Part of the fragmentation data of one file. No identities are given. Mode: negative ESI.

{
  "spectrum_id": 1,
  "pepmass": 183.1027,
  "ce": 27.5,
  "data": [[55.807, 125], [58.186, 153], [69.339, 460], [69.343, 293], [76.808, 142], [76.818, 129], [81.093, 128], [114.500, 135], [116.440, 126], [121.103, 205], [126.274, 141], [135.690, 167], [138.462, 147], [183.103, 999]]
}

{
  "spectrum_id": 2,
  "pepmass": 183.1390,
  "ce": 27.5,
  "data": [[69.887, 10], [167.994, 5], [183.139, 999]]
}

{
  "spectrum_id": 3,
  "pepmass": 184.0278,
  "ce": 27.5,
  "data": [[59.014, 21], [61.988, 13], [94.030, 27], [112.004, 10], [112.040, 15], [122.024, 14], [124.040, 34], [128.085, 21], [136.041, 14], [140.020, 14], [140.072, 19], [142.000, 14], [169.000, 10], [184.028, 999]]
}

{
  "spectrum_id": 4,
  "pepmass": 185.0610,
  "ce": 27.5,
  "data": [[141.071, 999], [142.075, 47], [185.061, 133]]
}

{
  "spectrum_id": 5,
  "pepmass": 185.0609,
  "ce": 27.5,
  "data": [[141.071, 999], [142.074, 53], [185.061, 140]]
}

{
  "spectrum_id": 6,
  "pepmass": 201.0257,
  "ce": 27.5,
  "data": [[59.014, 999], [157.036, 55], [201.026, 117]]
}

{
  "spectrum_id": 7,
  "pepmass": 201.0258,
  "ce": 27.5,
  "data": [[59.014, 999], [157.036, 61], [159.015, 25], [201.026, 104]]
}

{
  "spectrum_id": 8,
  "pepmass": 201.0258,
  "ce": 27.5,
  "data": [[59.014, 999], [157.036, 59], [201.026, 94]]
}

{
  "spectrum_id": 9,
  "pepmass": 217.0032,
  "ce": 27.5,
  "data": [[59.014, 999], [132.982, 28], [174.993, 303], [217.003, 197]]
}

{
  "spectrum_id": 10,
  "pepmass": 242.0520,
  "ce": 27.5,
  "data": [[54.222, 161], [61.988, 999], [70.218, 458], [71.837, 168], [86.610, 173], [237.248, 180]]
}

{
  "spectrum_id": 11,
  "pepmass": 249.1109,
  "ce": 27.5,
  "data": [[127.076, 36], [181.123, 163], [201.090, 74], [203.106, 170], [205.121, 39], [221.116, 84], [223.132, 999], [224.135, 26], [233.080, 42], [235.095, 52], [237.110, 84], [249.111, 547]]
}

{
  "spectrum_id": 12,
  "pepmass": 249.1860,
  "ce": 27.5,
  "data": [[59.014, 44], [61.988, 30], [75.898, 13], [79.957, 14], [83.050, 19], [144.144, 17], [205.159, 15], [205.197, 24], [231.175, 20], [234.115, 14], [249.186, 999]]
}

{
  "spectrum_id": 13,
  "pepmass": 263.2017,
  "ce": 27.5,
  "data": [[59.014, 31], [64.882, 10], [150.325, 10], [189.504, 11], [208.465, 11], [263.202, 999]]
}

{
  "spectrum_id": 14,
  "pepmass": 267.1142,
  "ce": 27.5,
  "data": [[59.014, 30], [61.988, 31], [121.030, 54], [157.885, 16], [252.089, 21], [253.811, 16], [267.114, 999]]
}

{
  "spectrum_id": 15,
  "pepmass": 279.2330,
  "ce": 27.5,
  "data": [[261.221, 5], [279.233, 999]]
}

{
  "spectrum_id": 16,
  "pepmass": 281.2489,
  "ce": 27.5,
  "data": [[58.538, 20], [59.113, 21], [66.492, 19], [70.348, 50], [273.147, 24], [281.249, 999]]
}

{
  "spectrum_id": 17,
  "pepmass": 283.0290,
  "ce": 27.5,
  "data": [[59.014, 999], [61.988, 354], [112.923, 77], [139.942, 179], [140.918, 126], [140.943, 53], [142.000, 334], [154.934, 71], [157.035, 70], [163.004, 81], [181.953, 79], [184.010, 122], [201.026, 923], [268.038, 654]]
}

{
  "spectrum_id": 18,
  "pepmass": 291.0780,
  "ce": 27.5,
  "data": [[59.014, 36], [121.030, 31], [221.048, 698], [233.049, 65], [234.055, 31], [248.060, 76], [249.043, 502], [259.051, 999], [260.055, 85], [275.047, 84], [276.052, 27], [277.008, 34], [277.038, 643], [291.078, 651]]
}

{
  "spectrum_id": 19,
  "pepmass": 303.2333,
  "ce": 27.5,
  "data": [[65.038, 42], [79.958, 93], [303.233, 999]]
}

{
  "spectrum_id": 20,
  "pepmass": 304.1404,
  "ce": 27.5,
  "data": [[52.973, 342], [59.014, 873], [96.960, 421], [122.936, 332], [123.065, 607], [136.077, 999], [137.061, 404], [137.081, 653], [168.066, 423], [172.107, 444], [173.101, 507], [213.963, 351], [304.140, 490]]
}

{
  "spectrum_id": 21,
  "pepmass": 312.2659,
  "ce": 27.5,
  "data": [[59.014, 543], [61.988, 537], [70.055, 959], [74.958, 369], [121.030, 945], [157.088, 503], [172.106, 369], [181.124, 885], [199.077, 396], [199.134, 999], [243.067, 436], [283.023, 543], [294.218, 382], [295.226, 650]]
}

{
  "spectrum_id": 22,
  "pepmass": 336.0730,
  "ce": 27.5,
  "data": [[61.988, 999], [96.960, 188], [218.823, 190], [233.789, 193]]
}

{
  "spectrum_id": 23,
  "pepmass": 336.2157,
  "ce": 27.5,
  "data": [[59.014, 219], [61.988, 60], [81.991, 138], [105.991, 999], [124.002, 445], [222.887, 43], [232.792, 47], [271.227, 109], [294.245, 44], [336.216, 982]]
}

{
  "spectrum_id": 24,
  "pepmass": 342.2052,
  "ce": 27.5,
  "data": [[70.066, 186], [70.069, 201], [151.983, 113], [269.952, 130], [318.893, 134], [342.205, 999]]
}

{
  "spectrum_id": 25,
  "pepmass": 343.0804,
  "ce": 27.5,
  "data": [[59.014, 679], [61.988, 365], [71.014, 418], [72.951, 269], [115.064, 289], [119.050, 303], [121.029, 714], [134.061, 315], [135.046, 532], [136.047, 275], [137.060, 339], [179.035, 309], [181.051, 999], [216.881, 269]]
}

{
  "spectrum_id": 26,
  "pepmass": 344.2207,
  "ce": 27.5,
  "data": [[54.613, 66], [61.816, 70], [66.297, 94], [67.802, 69], [69.148, 546], [75.378, 68], [78.761, 82], [344.221, 999]]
}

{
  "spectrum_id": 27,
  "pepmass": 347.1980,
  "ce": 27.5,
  "data": [[53.861, 168], [55.215, 167], [61.358, 206], [61.988, 218], [69.324, 999], [70.445, 178], [85.005, 325], [85.465, 170], [91.526, 169], [253.683, 187], [274.634, 224], [287.607, 185]]
}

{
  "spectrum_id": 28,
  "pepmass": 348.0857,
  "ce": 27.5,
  "data": [[94.862, 281], [102.932, 280], [210.149, 284], [224.037, 311], [348.086, 999]]
}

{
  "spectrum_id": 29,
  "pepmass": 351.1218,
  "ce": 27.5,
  "data": [[81.034, 999], [83.050, 670], [97.030, 687], [112.053, 412], [123.045, 729], [138.034, 525], [153.092, 609], [179.038, 442], [186.179, 425], [192.958, 603], [257.156, 621], [275.165, 969], [289.181, 714], [336.124, 592]]
}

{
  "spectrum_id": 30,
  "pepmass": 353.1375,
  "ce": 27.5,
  "data": [[57.034, 414], [58.988, 494], [71.050, 963], [83.050, 722], [104.870, 490], [109.867, 505], [115.040, 476], [150.030, 480], [155.108, 801], [191.056, 726], [206.194, 517], [261.259, 568], [273.077, 999], [309.244, 657]]
}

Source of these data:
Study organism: Clematis chinensis
Instrument: Q Exactive
Title: Reference metabolome of Clematis chinensis, several tissues, redundant spectra removed
